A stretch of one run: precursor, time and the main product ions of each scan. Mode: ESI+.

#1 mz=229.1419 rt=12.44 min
(114.9474) 11.3; (163.9489) 8.9; (172.0879) 13.4; (173.0939) 7.9; (184.8921) 7.9; (189.1138) 6.9; (190.0948) 8.6; (192.1788) 9.3; (211.1190) 6.9; (229.1404) 100.0

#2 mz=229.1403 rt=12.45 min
(114.0573) 6.2; (119.9790) 7.3; (129.0357) 9.3; (167.0651) 6.9; (172.0850) 6.2; (210.1498) 5.5; (229.1398) 100.0

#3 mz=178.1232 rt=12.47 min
(119.0462) 17.5; (178.1222) 100.0

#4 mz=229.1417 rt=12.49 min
(144.0827) 7.4; (145.9529) 8.6; (172.0934) 6.7; (189.1168) 6.7; (211.1257) 5.6; (229.1436) 100.0

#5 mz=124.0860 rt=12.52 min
(83.0591) 0.9; (84.0411) 1.2; (115.9611) 2.3; (124.0862) 100.0

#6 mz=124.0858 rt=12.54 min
(111.1340) 0.9; (115.9636) 0.9; (116.9690) 1.0; (124.0856) 100.0

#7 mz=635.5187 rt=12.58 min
(121.1027) 79.3; (197.1312) 35.3; (525.4644) 100.0; (526.4746) 56.0; (543.4706) 40.6; (573.5452) 38.7; (599.4999) 43.3; (632.5269) 84.0; (633.4457) 52.6; (633.4929) 94.6

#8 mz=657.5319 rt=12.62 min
(235.1352) 3.7; (346.2486) 4.3; (654.5431) 5.7; (655.5278) 91.1; (657.5356) 100.0

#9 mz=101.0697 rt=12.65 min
(76.9263) 3.3; (101.0690) 100.0

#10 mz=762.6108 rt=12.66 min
(101.0693) 26.6; (184.0733) 64.4; (264.2701) 15.0; (282.2812) 24.7; (300.2896) 24.8; (582.5510) 42.7; (583.5530) 14.5; (600.5590) 100.0; (601.5646) 26.8; (759.5805) 17.7

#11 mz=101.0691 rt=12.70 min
(99.5130) 7.7; (101.0694) 100.0

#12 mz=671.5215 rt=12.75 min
(259.1683) 3.8; (262.1500) 4.6; (263.1605) 9.1; (277.2226) 3.9; (467.3303) 4.0; (668.4951) 8.3; (668.5561) 5.0; (669.4258) 6.8; (669.5033) 55.0; (671.5208) 100.0

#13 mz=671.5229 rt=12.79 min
(101.0685) 3.2; (119.0828) 2.3; (263.1563) 2.9; (347.2557) 2.4; (602.5151) 2.6; (668.5067) 6.7; (668.6275) 2.3; (669.3337) 3.2; (669.5083) 50.8; (671.5220) 100.0

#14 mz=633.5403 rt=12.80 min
(121.1023) 4.7; (307.2605) 4.1; (319.2701) 4.3; (323.2566) 7.3; (525.4689) 9.2; (613.5159) 5.4; (615.5235) 4.8; (630.5068) 19.0; (631.5198) 12.6; (633.5396) 100.0

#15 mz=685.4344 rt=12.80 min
(117.0897) 11.5; (348.2619) 5.7; (668.1625) 5.4; (669.5151) 6.2; (681.5237) 9.3; (682.5254) 14.4; (682.5538) 19.2; (682.6093) 6.4; (683.5541) 19.0; (685.4354) 100.0

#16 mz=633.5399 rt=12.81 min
(323.2556) 17.4; (324.2664) 3.8; (525.4604) 4.7; (526.4663) 3.8; (543.4682) 5.5; (613.5089) 5.3; (615.5316) 4.6; (630.5197) 21.0; (631.5248) 20.2; (633.5414) 100.0

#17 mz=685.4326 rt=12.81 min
(97.1039) 4.4; (108.0836) 4.5; (117.0923) 3.8; (195.1437) 3.8; (242.1788) 3.5; (681.5358) 7.9; (682.5358) 11.1; (683.5168) 12.1; (683.5593) 17.5; (685.4379) 100.0

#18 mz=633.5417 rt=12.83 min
(135.1150) 5.5; (137.1306) 5.9; (149.1340) 6.0; (323.2566) 14.9; (543.4745) 8.9; (612.5026) 4.2; (613.5222) 5.1; (630.5076) 26.5; (631.5368) 13.0; (633.5429) 100.0

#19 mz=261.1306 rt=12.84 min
(165.0931) 10.3; (217.1156) 8.2; (245.1507) 5.2; (245.2177) 6.5; (261.1325) 100.0

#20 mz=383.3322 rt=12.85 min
(81.0679) 8.2; (82.0718) 10.1; (107.0877) 9.0; (141.0692) 10.1; (146.0315) 9.6; (177.1267) 14.9; (185.1315) 12.2; (301.2956) 8.8; (380.7795) 9.6; (383.3360) 100.0

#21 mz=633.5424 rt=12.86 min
(279.2324) 3.0; (307.2619) 2.6; (323.2545) 9.1; (517.4243) 2.9; (545.4893) 3.2; (612.4978) 3.7; (613.5096) 6.2; (630.5099) 20.3; (631.5253) 16.5; (633.5409) 100.0

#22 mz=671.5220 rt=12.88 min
(207.1349) 2.2; (263.1633) 2.3; (347.2564) 3.4; (364.2613) 2.1; (653.5441) 1.9; (668.4963) 4.8; (668.5642) 1.8; (669.4034) 3.1; (669.5035) 32.8; (671.5228) 100.0

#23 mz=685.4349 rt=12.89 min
(104.0719) 2.9; (115.0781) 3.3; (233.1708) 3.1; (267.2757) 3.0; (615.5084) 8.2; (681.5549) 6.5; (682.5381) 7.7; (682.5881) 3.8; (683.5571) 12.2; (685.4359) 100.0

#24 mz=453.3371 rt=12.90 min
(101.0588) 5.3; (123.0418) 5.3; (167.1448) 6.3; (187.0370) 63.4; (187.0702) 6.7; (188.0405) 9.4; (190.0810) 5.7; (191.1718) 6.5; (450.3729) 8.1; (453.3385) 100.0

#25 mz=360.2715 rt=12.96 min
(130.0638) 2.6; (136.0998) 2.2; (160.9924) 2.2; (164.0515) 6.6; (176.0046) 2.9; (176.0510) 2.2; (240.1709) 2.6; (275.1475) 2.4; (357.9844) 2.4; (360.2729) 100.0

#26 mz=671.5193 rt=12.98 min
(187.1521) 2.3; (191.1418) 2.2; (252.2653) 2.3; (307.1918) 3.2; (347.2526) 4.5; (364.2582) 3.0; (668.5026) 4.5; (669.4291) 6.8; (669.5037) 26.5; (671.5223) 100.0

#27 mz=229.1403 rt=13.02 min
(148.0911) 4.7; (149.0726) 10.1; (187.0811) 4.0; (202.0649) 10.5; (211.1283) 6.9; (229.1433) 100.0

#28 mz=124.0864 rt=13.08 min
(80.0464) 1.0; (124.0860) 100.0

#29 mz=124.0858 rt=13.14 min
(84.0502) 1.6; (124.0851) 100.0

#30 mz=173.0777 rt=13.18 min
(126.1258) 7.1; (173.0770) 100.0

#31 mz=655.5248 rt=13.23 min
(251.2417) 16.1; (280.2691) 15.8; (308.2637) 23.8; (326.2789) 17.7; (413.3082) 25.7; (550.4786) 16.4; (637.4951) 17.0; (652.5065) 22.9; (653.5114) 25.1; (655.5328) 100.0

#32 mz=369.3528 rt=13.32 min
(109.1007) 6.2; (133.1005) 5.2; (135.1161) 13.7; (137.1348) 5.0; (147.1158) 22.4; (161.1316) 9.7; (189.1633) 7.3; (193.1978) 5.4; (215.1805) 6.3; (369.3534) 100.0

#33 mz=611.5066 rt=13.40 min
(109.0992) 12.9; (147.1180) 13.3; (295.2623) 10.4; (331.2644) 12.5; (573.5206) 23.9; (590.5109) 11.7; (608.4733) 43.4; (609.4780) 30.7; (609.5464) 10.2; (611.5061) 100.0

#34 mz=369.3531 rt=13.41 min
(147.1149) 47.7; (149.1343) 9.8; (161.1331) 26.7; (163.1499) 9.8; (175.1541) 9.0; (243.2089) 17.3; (247.2566) 9.8; (259.2512) 8.5; (260.2483) 9.6; (369.3540) 100.0

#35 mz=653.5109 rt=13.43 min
(125.0641) 2.9; (194.1299) 4.3; (259.1684) 4.1; (263.7955) 3.1; (289.1868) 3.0; (346.2471) 13.0; (650.5073) 3.2; (651.4271) 3.5; (651.4944) 47.2; (653.5137) 100.0

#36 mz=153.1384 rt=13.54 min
(152.1102) 12.9; (153.0629) 4.4; (153.1124) 12.0; (153.1387) 100.0

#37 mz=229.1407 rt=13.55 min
(142.9872) 10.0; (144.9893) 13.9; (145.9572) 10.0; (184.9012) 9.6; (186.9812) 5.2; (187.0790) 4.8; (188.1144) 7.8; (229.1415) 100.0

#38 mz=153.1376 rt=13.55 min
(110.0691) 6.3; (111.0434) 6.6; (112.0193) 4.4; (153.1383) 100.0

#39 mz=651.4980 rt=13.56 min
(209.1208) 2.5; (330.2489) 3.2; (344.2289) 13.1; (345.2357) 3.0; (346.2460) 2.9; (613.5180) 3.8; (629.4355) 2.4; (648.5502) 3.2; (649.4603) 3.2; (651.4959) 100.0

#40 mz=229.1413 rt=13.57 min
(130.0915) 10.7; (149.0731) 10.3; (166.9648) 13.6; (187.9835) 7.4; (227.1421) 12.1; (229.1427) 100.0

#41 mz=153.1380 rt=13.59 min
(152.1126) 4.4; (153.0994) 5.9; (153.1366) 100.0

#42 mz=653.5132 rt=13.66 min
(180.1064) 4.1; (194.1241) 5.0; (344.2380) 16.1; (345.2386) 6.3; (346.2480) 10.2; (589.4891) 3.4; (638.6315) 3.7; (651.3085) 3.6; (651.4962) 75.1; (653.5093) 100.0

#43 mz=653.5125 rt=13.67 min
(247.1694) 3.7; (282.2814) 2.8; (319.2606) 3.0; (330.2559) 7.9; (344.2375) 11.6; (345.2267) 3.7; (346.2482) 8.9; (650.4821) 4.7; (651.4966) 61.1; (653.5112) 100.0

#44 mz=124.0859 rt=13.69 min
(83.0583) 2.8; (107.0619) 1.6; (124.0856) 100.0

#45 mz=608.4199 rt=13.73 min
(83.0816) 4.7; (263.1658) 4.1; (281.2579) 4.1; (307.2620) 3.6; (330.2466) 6.4; (370.2372) 3.4; (471.3695) 3.5; (511.4122) 3.6; (605.4575) 12.2; (608.4194) 100.0

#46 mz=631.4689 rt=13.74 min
(267.1338) 25.0; (324.2042) 50.0; (325.2010) 16.5; (628.4960) 20.7; (628.7631) 38.7; (629.0949) 52.4; (629.3782) 10.6; (629.4321) 22.9; (629.5062) 48.4; (631.4654) 100.0

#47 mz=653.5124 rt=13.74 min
(287.1622) 2.9; (307.2480) 2.2; (344.2371) 7.7; (346.2496) 7.2; (609.4203) 14.9; (610.4289) 3.8; (650.4614) 2.2; (650.5071) 2.5; (651.4949) 37.5; (653.5102) 100.0

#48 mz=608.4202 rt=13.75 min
(263.1572) 3.6; (266.2997) 4.0; (299.2701) 5.2; (302.2239) 3.4; (377.3483) 3.8; (471.3732) 4.0; (589.5107) 3.2; (605.4451) 7.9; (606.4573) 3.3; (608.4201) 100.0

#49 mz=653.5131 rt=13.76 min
(275.1640) 2.3; (344.2293) 2.0; (346.2440) 4.6; (609.4276) 3.2; (610.4252) 3.2; (650.4488) 1.9; (650.4818) 2.2; (651.4991) 20.8; (651.6487) 1.8; (653.5101) 100.0

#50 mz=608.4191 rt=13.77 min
(310.3129) 4.3; (457.4979) 3.9; (471.3886) 5.6; (605.4179) 6.0; (605.4557) 9.0; (605.5014) 9.7; (605.5438) 3.8; (606.4268) 3.9; (606.4669) 4.4; (608.4174) 100.0

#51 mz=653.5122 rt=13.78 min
(247.1730) 4.7; (276.1674) 3.6; (300.2905) 4.7; (307.2632) 5.0; (344.2343) 8.0; (346.2483) 6.4; (609.4209) 6.0; (610.4288) 4.1; (651.4973) 26.3; (653.5130) 100.0

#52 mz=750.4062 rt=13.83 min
(693.3517) 9.5; (695.3459) 7.4; (704.4638) 10.1; (709.3826) 100.0; (710.3842) 41.2; (711.3792) 61.7; (712.3859) 18.0; (746.5145) 18.6; (747.5101) 25.3; (748.5196) 7.6

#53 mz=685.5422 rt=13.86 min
(101.0690) 23.8; (263.1643) 7.7; (285.2429) 5.6; (586.4430) 5.5; (682.5563) 5.2; (682.6445) 4.2; (683.4767) 7.5; (683.5487) 24.9; (683.6234) 6.6; (685.5362) 100.0

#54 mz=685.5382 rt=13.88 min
(101.0672) 10.4; (264.2678) 3.8; (324.2021) 5.4; (446.3772) 4.4; (514.8876) 4.0; (586.4305) 4.9; (682.5330) 4.1; (683.5289) 13.2; (683.6482) 4.7; (685.5366) 100.0

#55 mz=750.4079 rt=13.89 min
(361.2769) 8.7; (390.2706) 7.1; (693.3409) 15.7; (703.4755) 5.6; (709.3805) 100.0; (710.3795) 42.3; (711.3820) 42.9; (712.3838) 10.9; (746.5106) 12.3; (747.5176) 15.1

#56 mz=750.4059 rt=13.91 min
(132.1012) 9.4; (361.2769) 15.7; (693.3581) 7.5; (709.3771) 100.0; (710.3819) 45.4; (711.3826) 31.7; (712.3836) 12.5; (746.5178) 20.6; (747.5144) 17.2; (748.5262) 9.1

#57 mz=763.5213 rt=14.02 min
(101.0679) 100.0; (108.0822) 5.7; (132.1006) 19.3; (184.0699) 13.6; (285.2034) 8.5; (343.2332) 7.5; (371.7466) 5.9; (744.8331) 14.2; (745.5091) 11.5; (761.5607) 6.9

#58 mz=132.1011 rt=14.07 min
(86.0943) 100.0; (87.0989) 10.3; (108.9455) 4.2; (132.1000) 89.3

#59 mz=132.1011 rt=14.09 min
(86.0948) 64.8; (100.0107) 5.9; (112.0177) 4.3; (121.9640) 10.9; (132.1022) 100.0

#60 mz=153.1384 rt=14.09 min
(111.0917) 5.9; (153.1368) 100.0

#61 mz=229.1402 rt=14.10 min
(123.0876) 9.3; (145.9526) 9.6; (148.0859) 6.4; (163.9607) 13.6; (184.8805) 8.9; (186.9863) 6.1; (188.9839) 7.9; (204.9890) 4.3; (211.1241) 8.2; (229.1418) 100.0

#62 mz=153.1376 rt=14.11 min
(80.0338) 9.5; (95.0466) 10.8; (109.0597) 5.1; (153.1389) 100.0

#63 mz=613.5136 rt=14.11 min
(163.1042) 6.7; (223.1307) 13.7; (374.2277) 4.9; (421.3495) 5.6; (469.3672) 6.1; (471.3921) 10.5; (610.4888) 12.1; (610.5206) 10.8; (611.4972) 84.8; (613.5175) 100.0

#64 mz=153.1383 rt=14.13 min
(124.0779) 5.8; (136.0807) 6.3; (142.9751) 6.3; (153.1395) 100.0

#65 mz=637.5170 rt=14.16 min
(302.2203) 5.9; (330.2481) 9.8; (571.4933) 6.6; (622.5746) 7.6; (633.4830) 5.3; (634.4417) 28.9; (635.3293) 5.7; (635.4616) 9.8; (635.5171) 27.4; (637.5206) 100.0

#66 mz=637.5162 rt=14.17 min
(215.1539) 8.2; (330.1273) 8.6; (330.2543) 24.2; (633.4744) 8.4; (634.3876) 13.0; (634.4472) 55.4; (634.4794) 60.0; (635.4959) 42.2; (635.5824) 9.6; (637.5233) 100.0

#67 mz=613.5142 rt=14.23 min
(106.0669) 6.1; (149.1318) 8.5; (171.1185) 8.2; (472.3894) 7.3; (592.5674) 6.2; (610.4147) 7.5; (610.4913) 33.2; (610.5648) 8.9; (611.5045) 60.9; (613.5192) 100.0

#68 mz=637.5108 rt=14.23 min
(330.2552) 14.7; (331.2550) 6.9; (450.7349) 5.4; (547.5168) 6.6; (634.4455) 33.7; (634.5396) 21.4; (635.3945) 6.0; (635.5050) 32.2; (635.5630) 6.2; (637.5194) 100.0

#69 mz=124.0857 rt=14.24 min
(83.0568) 1.8; (124.0853) 100.0

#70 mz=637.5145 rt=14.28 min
(151.1468) 9.5; (330.2492) 21.5; (547.5137) 8.9; (634.4497) 33.7; (634.4926) 38.2; (635.4170) 13.1; (635.4556) 11.4; (635.5129) 30.5; (635.5673) 12.9; (637.5199) 100.0

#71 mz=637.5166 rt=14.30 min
(104.9812) 9.7; (330.2600) 24.2; (566.4728) 13.2; (634.2236) 10.5; (634.4354) 35.4; (634.4880) 64.6; (635.4531) 18.2; (635.4987) 31.9; (635.5452) 14.7; (637.5150) 100.0

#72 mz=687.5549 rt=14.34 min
(331.2293) 4.3; (392.0182) 3.9; (571.5807) 4.7; (618.5093) 7.4; (667.7987) 8.1; (679.5161) 3.9; (684.5626) 8.8; (685.4332) 3.9; (685.5330) 33.8; (687.5551) 100.0

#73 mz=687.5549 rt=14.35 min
(101.0690) 4.9; (118.0842) 3.1; (305.8753) 4.5; (628.6388) 3.8; (632.3153) 3.3; (678.5029) 4.3; (684.5461) 4.5; (685.5391) 17.3; (685.5857) 14.5; (687.5546) 100.0

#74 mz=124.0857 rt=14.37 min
(83.0586) 7.7; (124.0859) 100.0

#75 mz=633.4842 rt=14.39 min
(253.1275) 5.8; (267.1306) 7.3; (305.2454) 10.6; (305.8653) 5.8; (307.2670) 11.1; (531.4451) 7.9; (615.5388) 7.9; (630.5163) 15.4; (631.5263) 64.9; (633.4888) 100.0

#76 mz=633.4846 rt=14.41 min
(241.1200) 4.7; (255.1400) 6.3; (324.2125) 5.7; (349.3136) 4.8; (521.2375) 5.0; (619.1031) 5.1; (630.5129) 18.4; (631.4188) 8.8; (631.5274) 54.1; (633.4815) 100.0

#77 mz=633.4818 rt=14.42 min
(227.1046) 9.6; (267.1346) 5.6; (324.2021) 5.2; (615.5769) 5.9; (616.5350) 5.3; (617.5603) 5.8; (630.5230) 18.2; (631.4512) 5.2; (631.5254) 32.9; (633.4829) 100.0

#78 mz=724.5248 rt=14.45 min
(130.0582) 26.0; (146.9800) 29.2; (164.0108) 17.9; (287.7389) 19.7; (361.2723) 100.0; (362.2774) 27.3; (583.5150) 32.3; (721.4766) 30.5; (722.5811) 22.9; (724.5185) 71.3

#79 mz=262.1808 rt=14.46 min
(179.1472) 11.4; (193.9893) 20.2; (196.0043) 16.7; (204.0195) 15.8; (216.9634) 17.5; (219.9908) 20.2; (239.8792) 13.2; (244.1523) 18.4; (245.1488) 44.7; (262.1824) 100.0

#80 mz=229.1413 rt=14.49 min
(130.0914) 19.1; (147.0778) 9.3; (148.0839) 9.7; (149.0666) 8.9; (160.0135) 8.5; (188.1102) 9.7; (229.1444) 100.0

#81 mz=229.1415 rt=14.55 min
(86.0863) 7.9; (91.9827) 7.4; (145.9583) 10.2; (146.9543) 7.9; (150.0677) 10.7; (177.9517) 6.9; (182.8983) 7.9; (189.1128) 9.2; (200.1153) 6.1; (229.1398) 100.0

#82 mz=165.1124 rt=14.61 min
(111.0932) 9.2; (124.0872) 37.4; (131.0579) 5.8; (136.0845) 5.2; (145.9515) 5.2; (165.1141) 100.0

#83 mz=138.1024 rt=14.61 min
(121.0772) 3.9; (138.1008) 100.0

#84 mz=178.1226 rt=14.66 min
(119.0478) 30.6; (134.0954) 3.9; (176.1201) 4.8; (178.1241) 100.0

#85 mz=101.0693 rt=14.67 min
(89.0006) 38.5; (98.0068) 26.6; (99.0042) 5.9; (101.0694) 100.0

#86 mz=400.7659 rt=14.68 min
(184.0731) 100.0; (270.0085) 7.3; (371.2496) 22.8; (372.2397) 9.0; (378.7521) 8.5; (380.2574) 15.5; (388.2550) 8.9; (389.2577) 60.8; (389.7583) 21.4; (390.2567) 22.6

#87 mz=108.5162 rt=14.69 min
(77.9978) 13.8; (79.9352) 11.0; (87.0034) 100.0; (88.0021) 35.8; (89.0053) 14.2; (90.9530) 8.5; (96.0077) 63.8; (97.0066) 20.3; (98.0120) 57.3; (105.0145) 21.9

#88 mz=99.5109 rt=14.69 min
(74.9406) 6.3; (78.9996) 18.3; (87.0011) 14.0; (88.0030) 100.0; (88.9982) 13.8; (93.9974) 6.3; (96.9860) 9.1; (97.0087) 62.7; (98.0057) 10.1

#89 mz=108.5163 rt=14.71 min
(77.9985) 10.5; (86.0043) 16.9; (87.0032) 74.7; (88.0012) 9.0; (89.0055) 7.0; (89.9534) 9.3; (90.9445) 11.6; (96.0078) 63.1; (97.0087) 7.3; (98.0127) 100.0

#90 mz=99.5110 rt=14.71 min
(78.9976) 9.3; (79.9940) 7.5; (87.0022) 61.2; (88.0023) 36.1; (88.0240) 7.1; (88.0908) 7.3; (89.0000) 16.6; (96.0089) 14.1; (97.0081) 100.0; (98.0068) 48.8

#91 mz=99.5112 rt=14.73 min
(78.9976) 13.3; (79.0159) 4.8; (87.0034) 45.1; (88.0022) 45.4; (88.9985) 4.9; (93.0039) 4.2; (96.0087) 35.6; (97.0087) 100.0; (97.1273) 4.2; (98.0049) 17.7

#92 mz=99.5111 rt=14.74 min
(77.9984) 9.4; (87.0028) 64.3; (88.0031) 43.8; (88.0229) 16.3; (89.0099) 10.6; (89.9642) 7.3; (90.9472) 7.3; (96.0058) 26.3; (97.0083) 100.0; (98.0082) 16.3

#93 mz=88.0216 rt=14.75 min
(86.0033) 100.0

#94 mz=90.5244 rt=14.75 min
(77.9983) 20.6; (79.0178) 13.8; (87.0024) 94.3; (88.0037) 17.7; (88.0212) 100.0; (89.0014) 6.2

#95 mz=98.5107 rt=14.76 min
(76.9977) 6.7; (86.0050) 8.1; (87.0016) 91.2; (88.0018) 40.8; (88.0219) 21.1; (90.9455) 14.1; (92.9474) 10.6; (95.0050) 9.9; (96.0084) 100.0; (97.0073) 51.4

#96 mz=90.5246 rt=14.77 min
(78.9966) 4.6; (79.0161) 10.9; (87.0025) 100.0; (88.0043) 16.6; (88.0212) 20.5

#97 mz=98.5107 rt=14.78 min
(79.0157) 13.6; (81.9971) 11.6; (87.0027) 100.0; (88.0017) 45.2; (89.9393) 11.6; (90.9459) 36.2; (95.9859) 7.5; (96.0099) 86.4; (96.1160) 9.0; (97.0085) 33.2

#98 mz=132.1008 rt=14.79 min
(86.0947) 63.5; (90.9030) 5.0; (98.0102) 5.3; (112.0237) 5.2; (112.9866) 4.1; (113.9617) 13.6; (115.9657) 9.1; (120.0244) 4.8; (128.9788) 3.9; (132.1008) 100.0

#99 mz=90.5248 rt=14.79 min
(77.9944) 10.4; (78.9635) 7.2; (79.0170) 45.5; (83.9975) 5.7; (87.0031) 100.0; (87.0559) 4.5; (88.0006) 20.9; (88.0216) 19.3

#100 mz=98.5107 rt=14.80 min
(78.9979) 6.5; (86.0099) 7.3; (87.0027) 100.0; (88.0023) 6.7; (88.1182) 6.5; (88.9985) 8.8; (96.0066) 57.7; (97.0071) 19.1

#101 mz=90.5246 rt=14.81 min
(79.0130) 5.0; (87.0024) 100.0; (88.0222) 13.3

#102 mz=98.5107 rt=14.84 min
(76.9341) 4.3; (77.9938) 10.7; (79.0299) 5.3; (82.9933) 4.6; (86.0079) 15.1; (87.0025) 100.0; (88.0029) 9.2; (95.0092) 8.0; (96.0080) 76.8; (97.0062) 8.8

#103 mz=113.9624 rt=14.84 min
(90.9458) 39.4; (99.0025) 1.8; (100.0017) 1.7; (100.9400) 14.6; (102.0079) 1.6; (103.0090) 2.4; (108.9575) 9.5; (112.0216) 1.8; (113.9620) 100.0

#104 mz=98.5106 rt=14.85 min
(86.0082) 5.0; (87.0021) 100.0; (95.0100) 4.4; (96.0075) 79.1; (97.0082) 9.5

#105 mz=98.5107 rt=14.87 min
(77.9961) 10.5; (86.0048) 10.4; (87.0026) 90.9; (90.9450) 8.2; (95.0076) 8.4; (96.0078) 100.0

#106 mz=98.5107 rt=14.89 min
(86.0049) 6.9; (87.0025) 100.0; (95.0098) 10.9; (96.0075) 48.4

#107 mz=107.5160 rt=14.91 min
(75.0073) 6.6; (84.0136) 23.3; (86.0052) 22.2; (87.0014) 28.3; (92.9592) 7.0; (93.0182) 100.0; (95.0095) 20.2; (96.0206) 6.8; (98.9478) 6.6; (105.0267) 7.5

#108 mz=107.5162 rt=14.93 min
(81.9952) 7.3; (84.0126) 6.6; (86.0043) 26.5; (86.9993) 7.3; (90.9043) 7.1; (90.9216) 7.3; (92.9966) 8.1; (93.0183) 100.0; (95.0107) 26.3; (105.0262) 7.1

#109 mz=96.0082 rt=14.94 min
(77.9970) 13.1; (86.0042) 10.9; (87.0026) 100.0; (90.9464) 8.3; (96.0079) 44.3

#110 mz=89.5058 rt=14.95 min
(77.9971) 7.3; (86.0044) 10.1; (87.0029) 100.0

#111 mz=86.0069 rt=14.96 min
(77.9974) 43.1; (86.0054) 100.0

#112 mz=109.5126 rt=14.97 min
(77.9979) 11.7; (86.0036) 4.1; (87.0026) 100.0; (90.9462) 6.3; (96.0080) 47.9; (97.0098) 6.9; (99.9467) 15.0; (105.0135) 4.9

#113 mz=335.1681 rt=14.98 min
(88.9506) 18.2; (169.8907) 13.4; (180.8860) 18.6; (208.8873) 13.8; (239.0442) 16.4; (268.8611) 16.0; (331.2108) 16.0; (333.1466) 24.2; (333.2132) 13.8; (335.1644) 100.0

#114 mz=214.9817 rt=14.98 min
(84.9596) 57.5; (90.9447) 46.9; (132.9572) 100.0; (150.9682) 99.6; (172.9706) 44.7; (173.9597) 40.3; (173.9855) 34.1; (191.9697) 72.6; (209.9800) 58.0; (213.1110) 30.5

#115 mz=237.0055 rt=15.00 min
(131.0013) 83.1; (149.0127) 88.3; (164.9840) 100.0; (167.0217) 41.2; (177.0063) 97.6; (177.9915) 70.9; (194.9798) 69.5; (195.0178) 61.7; (202.1399) 81.6; (213.9206) 65.3

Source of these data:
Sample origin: Mus musculus
Mass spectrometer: maXis
Treatment: high-fat diet
Extract: ethanol-water (9:1)
Material: feces
Antibiotics: none
Strain: C57Bl/6
Genotype: Cd8a knockout
Time: 6 months
Method: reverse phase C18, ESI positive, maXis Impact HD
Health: NASH, obesity, CD8KO
Study: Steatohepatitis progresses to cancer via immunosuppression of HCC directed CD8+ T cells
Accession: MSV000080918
